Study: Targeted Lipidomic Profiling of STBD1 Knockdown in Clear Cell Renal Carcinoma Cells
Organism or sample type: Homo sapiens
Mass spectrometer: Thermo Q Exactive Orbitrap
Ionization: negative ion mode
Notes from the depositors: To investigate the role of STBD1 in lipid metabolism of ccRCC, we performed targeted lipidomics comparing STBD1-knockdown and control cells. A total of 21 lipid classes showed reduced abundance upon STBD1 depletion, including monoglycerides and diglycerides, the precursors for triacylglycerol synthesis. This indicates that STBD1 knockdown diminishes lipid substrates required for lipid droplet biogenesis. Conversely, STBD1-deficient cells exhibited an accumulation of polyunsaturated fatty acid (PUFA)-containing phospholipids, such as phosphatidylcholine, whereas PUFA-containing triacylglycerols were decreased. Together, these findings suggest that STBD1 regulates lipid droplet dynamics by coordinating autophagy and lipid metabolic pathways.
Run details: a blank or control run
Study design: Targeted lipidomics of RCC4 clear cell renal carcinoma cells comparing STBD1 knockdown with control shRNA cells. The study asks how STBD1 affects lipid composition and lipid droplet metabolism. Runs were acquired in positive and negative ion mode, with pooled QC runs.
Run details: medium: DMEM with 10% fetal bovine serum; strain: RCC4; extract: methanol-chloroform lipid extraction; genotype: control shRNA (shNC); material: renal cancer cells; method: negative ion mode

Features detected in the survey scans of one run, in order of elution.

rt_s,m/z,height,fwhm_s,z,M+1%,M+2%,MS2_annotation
715,655.564,2.1e5,7,1,46,-,
715,992.726,1.7e5,8,1,62,-,
715,808.667,1.6e5,6,-,-,-,
716,854.673,5.5e6,8,1,55,18,C49H92NO10-
716,844.644,2.3e6,8,1,63,42,
716,871.664,6.3e5,8,1,59,19,
716,968.650,4.2e5,8,1,63,28,
716,990.648,2.8e5,8,1,61,-,
716,890.593,2.1e5,8,1,52,18,
716,912.633,2.1e5,8,1,54,33,
716,888.593,1.7e5,7,1,46,-,
718,828.658,3.2e6,8,1,53,14,
718,818.629,1.5e6,8,1,46,34,
718,896.645,6.5e5,8,1,53,16,
718,772.587,3.3e5,13,1,52,20,C43H83NO8P-
718,798.603,2.9e5,15,1,45,13,PE 40:2; C45H86NO8P [M-H]-
718,942.635,2.4e5,7,1,62,-,
718,782.652,1.3e5,5,-,-,-,
719,964.632,1.5e5,7,1,64,-,
721,690.605,7.4e5,7,1,44,10,C43H80NO5-
721,680.576,6.1e5,7,1,49,33,
721,707.595,2.6e5,7,1,50,14,
721,804.582,2.1e5,8,1,56,24,
723,859.692,3.4e5,11,1,52,13,SM 42:1;O2; C47H95N2O6P [M+HCOO]-
724,664.590,2.2e5,7,1,47,-,
724,654.561,2.0e5,7,-,-,-,
737,666.605,1.2e5,7,1,40,-,
739,856.689,1.7e6,8,1,57,16,C49H94NO10-
739,846.660,8.5e5,8,1,67,47,
739,1180.795,7.0e5,7,1,76,29,C61H114NO20-
739,924.677,3.9e5,8,1,56,19,
739,873.679,2.7e5,8,1,54,-,
739,1248.782,2.4e5,7,1,68,28,
739,970.666,1.8e5,7,1,68,27,
739,640.589,1.6e5,8,1,40,-,
739,630.560,1.4e5,8,1,39,31,
739,1170.766,1.4e5,8,1,69,67,
741,830.674,1.1e6,8,1,50,18,C47H92NO10-
741,820.645,5.6e5,8,1,52,39,
741,898.661,2.5e5,8,1,59,20,
746,678.605,2.0e5,7,1,51,-,
746,668.577,1.9e5,7,1,53,32,
751,842.674,5.1e5,8,1,51,15,C48H92NO10-
751,832.645,2.6e5,8,1,49,34,
751,874.701,1.3e5,8,1,63,-,
752,756.592,2.2e5,11,1,56,-,
756,1018.742,1.4e6,7,1,62,22,C55H104NO15-
756,1086.729,4.5e5,7,1,61,27,
756,1008.713,3.5e5,7,1,53,43,
756,1154.717,1.7e5,7,1,65,22,
760,1182.811,1.2e5,7,1,66,26,
762,685.544,3.1e5,8,1,41,11,
764,872.640,2.3e5,15,1,48,18,PS 42:1; C48H92NO10P [M-H]-
769,860.696,2.7e5,19,1,29,5,
774,844.689,1.2e5,8,1,54,-,
777,692.620,6.1e6,6,1,47,13,C43H82NO5-
777,682.591,4.3e6,6,1,49,35,
777,709.611,1.6e6,6,1,45,10,
777,806.598,1.1e6,8,1,59,17,
777,726.541,5.7e5,6,1,47,95,
777,882.705,3.5e5,6,1,65,-,
777,1020.757,2.9e5,6,1,77,23,
777,760.608,2.3e5,8,1,53,-,
777,872.676,1.4e5,6,-,-,-,
780,826.634,2.6e5,8,1,54,12,PE 42:2; C47H90NO8P [M-H]-
782,856.689,1.3e7,6,1,55,18,C49H94NO10-
782,846.660,4.5e6,8,1,55,41,
782,666.605,2.9e6,8,1,43,10,C41H80NO5-
782,924.676,2.4e6,6,1,58,18,
782,656.576,1.8e6,8,1,42,32,
782,873.679,1.4e6,6,1,59,19,
782,970.666,7.6e5,8,1,73,26,
782,992.664,6.2e5,8,1,55,21,
782,780.582,6.0e5,6,1,57,22,
782,384.936,4.1e5,15,-,-,-,
782,293.176,3.6e5,10,1,21,-,C17H25O4-
782,810.683,3.4e5,6,1,58,-,
782,890.610,3.3e5,8,1,54,93,
782,520.911,3.2e5,19,1,9,-,
782,914.647,2.8e5,8,1,57,46,
782,734.592,2.6e5,6,1,36,-,
782,700.525,2.5e5,8,1,35,99,
782,378.919,2.1e5,15,-,-,-,
782,982.634,1.6e5,8,1,45,-,
782,446.906,1.5e5,16,-,-,-,
782,242.943,1.4e5,15,-,-,-,
782,578.870,1.3e5,262,-,-,-,
782,473.283,1.3e5,8,-,-,-,
782,1060.649,1.2e5,6,1,47,-,
783,800.618,4.2e5,10,1,43,12,C45H88NO8P [M-H]-
783,514.894,1.5e5,21,-,-,-,
790,682.592,9.1e5,8,-,-,-,
790,806.598,2.6e5,8,1,63,-,
790,726.542,1.6e5,8,-,-,-,
798,884.721,1.3e5,8,1,50,-,
799,694.636,1.3e6,7,1,50,12,
799,684.608,1.1e6,7,1,49,34,
799,711.627,5.0e5,7,1,43,-,
799,808.614,3.6e5,7,1,61,23,
799,728.558,1.9e5,7,1,41,97,
